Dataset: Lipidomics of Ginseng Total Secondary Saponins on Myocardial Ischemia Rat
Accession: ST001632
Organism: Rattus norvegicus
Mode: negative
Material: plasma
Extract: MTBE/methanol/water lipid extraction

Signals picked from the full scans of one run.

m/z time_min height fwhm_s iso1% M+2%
567.981 9.09 5.0e3 9 - -
568.673 9.09 4.7e3 9 69 -
569.261 9.09 4.5e3 10 - -
568.098 9.09 4.0e3 10 - -
568.121 9.09 3.9e3 9 113 -
567.923 9.09 3.5e3 10 - -
568.785 9.09 3.3e3 9 97 -
568.795 9.09 3.2e3 10 120 -
567.876 9.09 3.1e3 11 - -
567.910 9.09 2.9e3 9 - -
794.593 9.11 9.5e3 6 - -
568.684 9.11 5.6e3 7 63 -
1091.559 9.11 4.7e3 7 - -
569.271 9.11 4.6e3 9 - -
568.582 9.11 4.4e3 9 - -
568.727 9.11 4.2e3 8 - -
568.026 9.11 3.7e3 8 - -
567.963 9.11 3.3e3 10 - -
568.088 9.11 3.2e3 9 - -
568.699 9.11 3.2e3 10 99 -
568.818 9.11 3.0e3 9 - -
567.949 9.11 2.7e3 12 - -
568.219 9.12 8.8e3 10 64 -
568.117 9.12 5.8e3 9 73 -
569.480 9.12 4.3e3 11 - -
568.667 9.12 4.3e3 4 76 -
567.896 9.12 4.2e3 4 - -
568.689 9.12 3.1e3 9 - -
568.838 9.12 2.4e3 10 - -
567.933 9.14 2.9e3 12 - -
626.321 9.17 7.6e3 9 - -
654.343 9.19 3.5e3 4 - -
792.494 9.19 2.7e3 8 - -
561.334 9.19 1.6e3 6 - -
481.306 9.21 3.8e3 4 - -
721.327 9.21 3.7e3 6 - -
627.409 9.21 3.5e3 10 - -
694.308 9.21 3.1e3 6 - -
600.390 9.21 2.4e3 9 - -
766.308 9.23 2.9e3 8 - -
772.325 9.24 3.5e3 6 - -
595.360 9.24 1.4e3 7 - -
1117.746 9.26 7.2e3 4 73 -
584.349 9.26 5.4e3 5 - -
611.368 9.28 7.6e3 7 25 -
644.394 9.28 3.5e3 4 - -
582.368 9.43 4.9e3 7 - -
622.371 9.43 4.8e3 7 - -
584.385 9.44 6.5e3 7 - -
599.369 9.44 4.9e3 7 - -
582.356 9.44 2.2e3 4 - -
582.393 9.44 1.3e3 13 - -
651.369 9.46 4.7e3 14 - -
776.414 9.46 4.7e3 4 - -
950.676 9.46 3.8e3 9 - -
966.665 9.46 2.4e3 10 - -
507.443 9.48 8.8e3 4 - -
828.571 9.48 1.1e3 10 - -
540.332 9.50 5.1e3 42 - -
742.500 9.50 4.4e3 11 - -
620.394 9.52 4.6e3 7 - -
596.394 9.52 3.0e3 7 - -
566.347 9.53 1.4e3 37 - -
581.458 9.55 4.9e3 5 52 -
864.614 9.57 9.2e3 4 57 -
464.315 9.57 7.7e3 5 - -
599.368 9.57 5.6e3 5 - -
541.335 9.57 1.7e3 12 - -
583.373 9.59 3.4e3 14 - -
791.491 9.59 2.1e3 13 - -
580.399 9.61 4.0e3 5 - -
805.410 9.61 1.3e3 13 - -
568.354 9.66 1.9e3 12 - -
631.474 9.68 1.1e4 5 48 -
760.418 9.68 4.1e3 4 - -
605.456 9.74 3.7e3 7 - -
740.473 9.74 1.5e3 12 - -
949.673 9.75 6.7e3 21 - -
627.409 9.75 4.6e3 11 - -
989.676 9.75 3.5e3 5 - -
939.644 9.75 3.4e3 7 - -
776.413 9.75 3.2e3 3 - -
1003.691 9.75 2.7e3 8 75 -
581.456 9.77 8.5e3 5 31 -
610.419 9.77 5.1e3 7 - -
966.664 9.77 4.4e3 7 - -
643.426 9.77 4.2e3 4 - -
600.391 9.77 2.5e3 11 - -
730.371 9.81 5.5e3 5 - -
606.415 9.81 4.7e3 5 - -
554.362 9.81 2.2e3 7 - -
473.313 9.81 2.1e3 15 - -
609.490 9.84 5.1e3 4 - -
482.958 9.86 1.3e3 5 - -
691.443 9.92 3.7e3 5 - -
904.575 9.92 1.4e3 8 - -
758.403 9.97 3.9e3 4 - -
712.397 9.97 3.0e3 4 - -
681.297 9.99 1.2e4 4 - -
748.374 9.99 6.7e3 4 - -
727.303 9.99 2.5e3 4 - -
664.381 10.01 7.9e3 5 - -
613.385 10.01 2.4e3 5 - -
586.366 10.03 2.5e3 8 - -
904.577 10.12 1.7e3 4 - -
718.445 10.14 2.5e3 7 - -
792.409 10.17 4.7e3 7 - -
600.390 10.17 3.1e3 17 - -
939.644 10.19 5.8e3 4 - -
966.663 10.19 4.9e3 5 - -
601.280 10.21 6.1e3 5 - -
669.267 10.21 4.0e3 4 - -
748.374 10.28 4.9e3 4 - -
712.397 10.28 4.2e3 4 - -
845.405 10.28 3.0e3 3 - -
477.028 10.28 2.6e3 8 - -
648.425 10.30 6.0e3 4 - -
512.987 10.30 1.9e3 7 - -
730.408 10.32 3.7e3 5 - -
580.399 10.32 3.4e3 7 - -
613.521 10.35 5.7e3 4 - -
627.409 10.35 5.5e3 10 37 -
939.644 10.35 5.0e3 5 - -
716.475 10.35 4.7e3 8 - -
610.419 10.35 2.9e3 8 - -
740.454 10.35 1.1e3 14 - -
585.487 10.37 5.1e3 7 - -
838.595 10.37 5.0e3 16 - -
966.663 10.37 4.1e3 10 - -
740.476 10.37 2.0e3 9 - -
608.430 10.41 7.0e3 4 - -
610.410 10.43 7.1e3 5 - -
582.393 10.43 1.3e3 11 - -
479.025 10.43 1.3e3 4 - -
479.321 10.45 4.4e3 7 - -
492.347 10.45 3.3e3 5 - -
527.002 10.45 2.6e3 14 - -
540.332 10.46 3.5e3 19 - -
670.447 10.46 3.5e3 7 - -
761.446 10.46 9.9e2 9 - -
799.431 10.48 1.0e4 4 - -
525.005 10.48 2.1e3 13 - -
760.512 10.52 9.3e2 10 - -
757.402 10.56 5.7e3 5 - -
745.351 10.56 4.4e3 4 - -
745.359 10.56 3.7e3 3 - -
744.654 10.56 2.7e3 5 - -
736.358 10.56 2.7e3 5 - -
744.166 10.56 1.9e3 5 - -
634.447 10.57 6.9e3 5 - -
744.173 10.57 2.5e3 7 - -
759.445 10.57 2.2e3 4 - -
716.392 10.57 1.8e3 9 - -
744.849 10.57 1.3e3 7 - -
744.021 10.57 1.0e3 4 - -
836.566 10.57 8.2e2 10 - -
734.294 10.59 9.7e2 8 - -
581.141 10.66 7.1e3 7 35 -
736.366 10.66 1.2e3 10 - -
607.422 10.70 4.9e3 7 - -
619.347 10.72 5.3e3 5 - -
692.412 10.77 4.2e3 4 - -
591.464 10.77 2.4e3 11 - -
577.375 10.81 1.0e4 7 38 -
665.488 10.81 2.1e3 7 - -
791.491 10.92 1.2e3 9 - -
505.333 10.94 8.3e3 5 32 -
744.423 10.94 5.1e3 7 - -
522.323 10.94 3.3e3 5 - -
600.391 10.94 3.3e3 12 - -
627.409 10.96 4.1e3 11 - -
939.644 10.96 2.6e3 12 - -
725.510 10.96 2.3e3 16 - -
621.438 10.97 5.5e3 5 - -
762.426 10.99 9.8e3 5 51 -
772.455 10.99 9.0e3 5 57 -
789.445 10.99 3.5e3 4 - -
593.479 10.99 2.3e3 14 - -
610.446 11.03 5.8e3 5 - -
551.253 11.03 1.8e3 9 - -
509.331 11.05 9.4e3 4 - -
483.264 11.05 1.7e3 7 - -
698.477 11.07 6.3e3 5 - -
691.504 11.19 2.2e3 5 - -
852.459 11.25 5.6e3 4 - -
615.367 11.27 9.7e3 5 41 -
715.366 11.27 9.1e3 4 41 -
664.368 11.27 9.0e3 5 - -
637.349 11.27 7.3e3 5 - -
717.520 11.27 5.5e3 7 - -
720.444 11.39 4.5e3 5 - -
522.323 11.39 2.7e3 11 - -
723.147 11.41 4.1e3 7 - -
573.321 11.41 3.3e3 7 - -
672.150 11.43 3.3e3 9 - -
842.557 11.48 4.9e3 7 38 -
568.363 11.48 4.1e3 21 - -
886.583 11.48 2.0e3 15 - -
763.562 11.50 8.6e3 5 38 -
731.535 11.52 4.4e3 4 - -
818.557 11.52 1.7e3 8 - -
845.508 11.54 4.2e3 3 - -
857.521 11.56 4.6e3 7 60 -
610.351 11.56 4.1e3 4 - -
814.502 11.58 5.3e3 9 - -
804.474 11.58 5.2e3 5 - -
649.433 11.58 4.2e3 5 - -
854.499 11.58 4.1e3 5 - -
901.546 11.61 2.7e3 9 - -
769.551 11.61 2.5e3 10 - -
855.504 11.63 7.2e3 7 44 -
872.547 11.67 6.7e3 7 53 -
725.511 11.67 2.2e3 21 - -
740.476 11.67 2.2e3 8 - -
830.563 11.68 2.9e3 11 - -
505.356 11.68 2.4e3 10 - -
831.503 11.70 1.0e4 7 35 -
830.499 11.70 9.9e3 5 - -
574.452 11.70 6.2e3 4 - -
618.478 11.70 2.2e3 5 - -
838.517 11.70 1.6e3 4 - -
610.419 11.70 1.1e3 12 - -
743.397 11.72 1.2e4 4 47 -
714.509 11.72 1.0e4 3 - -
665.381 11.72 7.3e3 4 - -
752.454 11.72 7.2e3 5 - -
811.385 11.72 6.4e3 4 - -
723.418 11.72 5.4e3 4 - -
750.438 11.72 5.0e3 3 - -
725.434 11.72 5.0e3 5 - -
505.351 11.72 4.2e3 7 - -
643.399 11.74 1.2e4 4 33 -
939.644 11.74 1.1e4 9 47 24
822.530 11.74 9.9e3 4 52 -
764.524 11.74 9.5e3 4 45 -
843.504 11.74 9.5e3 4 - -
670.418 11.74 8.8e3 4 - -
966.664 11.74 5.7e3 12 51 -
950.676 11.74 4.4e3 12 - -
633.438 11.74 4.0e3 4 - -
479.357 11.74 3.7e3 8 - -
826.514 11.74 1.4e3 8 - -
803.510 11.76 1.1e4 5 43 -
830.529 11.76 6.7e3 7 - -
505.333 11.76 5.3e3 11 - -
784.561 11.76 3.2e3 4 - -
413.279 11.76 1.9e3 12 - -
882.487 11.76 1.4e3 8 - -
1151.709 11.78 7.0e3 5 55 -
627.410 11.78 5.5e3 23 38 -
600.391 11.78 5.0e3 17 - -
519.373 11.78 4.7e3 5 - -
871.498 11.78 4.4e3 4 - -
814.517 11.78 2.0e3 7 - -
875.600 11.78 1.8e3 5 - -
949.511 11.79 4.5e3 8 63 -
836.566 11.79 1.7e3 16 - -
966.551 11.81 6.5e3 4 - -
657.372 11.81 1.4e3 9 - -
805.540 11.83 2.7e3 4 - -
805.411 11.83 1.8e3 8 - -
762.508 11.85 8.8e3 5 47 -
916.534 11.85 3.5e3 7 - -
740.476 11.85 1.8e3 9 - -
818.556 11.87 8.8e3 4 - -
680.488 11.87 3.1e3 4 - -
821.583 11.87 2.9e3 4 - -
807.504 11.89 5.6e3 4 - -
907.535 11.89 3.5e3 7 66 -
765.578 11.90 1.0e4 4 - -
842.517 11.90 3.3e3 4 - -
885.554 11.90 1.7e3 4 - -
428.765 11.92 9.7e3 4 26 -
864.532 11.92 9.7e3 5 49 -
942.497 11.92 8.0e3 6 53 -
993.495 11.92 7.4e3 4 66 -
915.478 11.92 7.1e3 5 57 41
1010.537 11.92 3.6e3 4 - -
932.520 11.92 2.4e3 9 - -
764.526 11.92 2.0e3 13 - -
765.528 11.92 1.9e3 9 - -
858.550 11.92 1.6e3 9 - -
891.551 11.94 1.0e4 5 57 -
892.533 11.96 1.1e4 6 44 -
853.537 11.96 1.3e3 8 - -
759.567 11.97 6.9e3 6 58 -
918.497 11.97 2.8e3 5 - -
824.523 11.97 2.2e3 5 - -
908.521 11.99 7.1e3 12 59 -
951.523 11.99 6.7e3 5 63 -
400.273 11.99 6.3e3 4 - -
778.570 11.99 6.2e3 6 - -
986.538 11.99 5.6e3 13 - -
441.767 11.99 4.8e3 5 43 -
851.534 11.99 3.4e3 4 - -
790.541 11.99 1.4e3 4 - -
649.469 12.01 3.6e3 5 - -
936.521 12.01 2.6e3 4 - -
927.524 12.03 6.1e3 5 - -
790.517 12.03 3.4e3 8 70 -
745.484 12.03 3.3e3 9 - -
746.489 12.03 2.9e3 8 - -
827.545 12.05 7.0e3 5 - -
910.526 12.05 4.0e3 4 - -
762.529 12.05 3.0e3 5 - -
860.584 12.07 6.3e3 5 - -
568.362 12.07 2.8e3 18 - -
889.573 12.08 5.6e3 9 66 -
935.541 12.08 5.4e3 8 - -
856.549 12.08 4.5e3 4 - -
849.607 12.08 2.6e3 9 102 -
934.524 12.10 6.8e3 6 32 -
850.772 12.10 6.0e3 6 71 -
850.825 12.10 5.1e3 7 92 -
850.861 12.10 4.8e3 6 95 -
850.842 12.10 4.6e3 6 92 -
850.878 12.10 4.6e3 6 78 -
850.259 12.10 4.1e3 5 144 -
850.250 12.10 4.0e3 7 - -
851.254 12.10 3.5e3 7 100 -
850.930 12.10 3.4e3 6 105 -
850.895 12.10 3.4e3 5 95 -
850.948 12.10 3.3e3 6 127 -
850.223 12.10 3.2e3 6 - -
850.172 12.10 3.0e3 4 - -
851.671 12.12 7.7e3 5 - -
851.411 12.12 5.8e3 5 - -
850.817 12.12 5.1e3 5 84 -
851.420 12.12 5.1e3 7 - -
851.393 12.12 4.9e3 4 80 -
850.869 12.12 4.8e3 4 81 -
850.887 12.12 4.7e3 5 100 -
850.852 12.12 4.6e3 6 77 -
850.274 12.12 4.4e3 7 161 -
850.284 12.12 4.4e3 8 160 -
850.302 12.12 4.3e3 8 128 -
850.939 12.12 4.1e3 4 103 -
850.241 12.12 4.0e3 6 165 -
850.292 12.12 3.9e3 6 80 -
850.965 12.12 3.8e3 9 104 -
850.905 12.12 3.8e3 9 86 -
850.199 12.12 3.5e3 6 - -
850.956 12.12 3.5e3 5 90 -
850.119 12.12 3.5e3 6 - -
851.202 12.12 3.4e3 7 140 -
851.114 12.12 3.4e3 7 222 -
850.216 12.12 3.4e3 6 - -
851.168 12.12 3.3e3 5 - -
851.105 12.12 3.3e3 4 202 -
851.149 12.12 3.1e3 4 69 -
850.066 12.12 2.9e3 10 214 -
851.176 12.12 2.8e3 6 - -
850.187 12.12 2.8e3 8 - -
851.902 12.12 2.7e3 5 - -
849.970 12.12 2.4e3 4 211 -
851.942 12.12 2.2e3 7 - -
849.709 12.12 1.3e3 10 175 -
748.597 12.13 7.8e3 6 - -
838.561 12.13 7.0e3 8 - -
748.614 12.13 6.3e3 5 - -
747.792 12.13 4.5e3 6 - -
747.309 12.13 4.0e3 4 105 -
747.326 12.13 4.0e3 4 212 -
747.280 12.13 3.5e3 5 91 -
747.194 12.13 3.4e3 4 - -
747.840 12.13 3.4e3 5 - -
748.729 12.13 3.2e3 6 - -
850.079 12.13 2.7e3 5 - -
747.943 12.13 2.6e3 6 69 -
851.140 12.13 2.6e3 5 - -
747.290 12.13 2.6e3 5 132 -
852.192 12.13 2.6e3 4 - -
747.894 12.13 2.5e3 5 - -
747.268 12.13 2.4e3 5 134 -
747.856 12.13 2.3e3 4 - -
747.094 12.13 2.2e3 5 - -
746.981 12.13 1.8e3 5 184 -
746.821 12.13 1.6e3 6 123 -
847.535 12.15 1.1e4 6 41 -
687.546 12.15 9.6e3 7 - -
849.614 12.15 8.2e3 6 - -
786.578 12.15 7.7e3 6 - -
831.528 12.15 5.3e3 7 - -
748.501 12.15 3.5e3 6 - -
832.546 12.15 3.4e3 8 - -
747.882 12.15 3.2e3 6 81 -
747.255 12.15 3.2e3 7 123 -
747.779 12.15 3.2e3 5 - -
747.923 12.15 2.8e3 5 79 -
747.874 12.15 2.4e3 7 110 -
850.139 12.15 2.0e3 10 - -
747.121 12.15 1.9e3 5 - -
869.558 12.17 9.1e3 5 - -
438.288 12.17 5.0e3 4 - -
747.353 12.17 3.5e3 7 196 -
844.537 12.20 3.3e3 8 - -
826.408 12.22 8.6e3 7 81 -
826.754 12.22 5.9e3 5 - -
827.696 12.22 5.6e3 4 - -
826.285 12.22 5.2e3 4 120 -
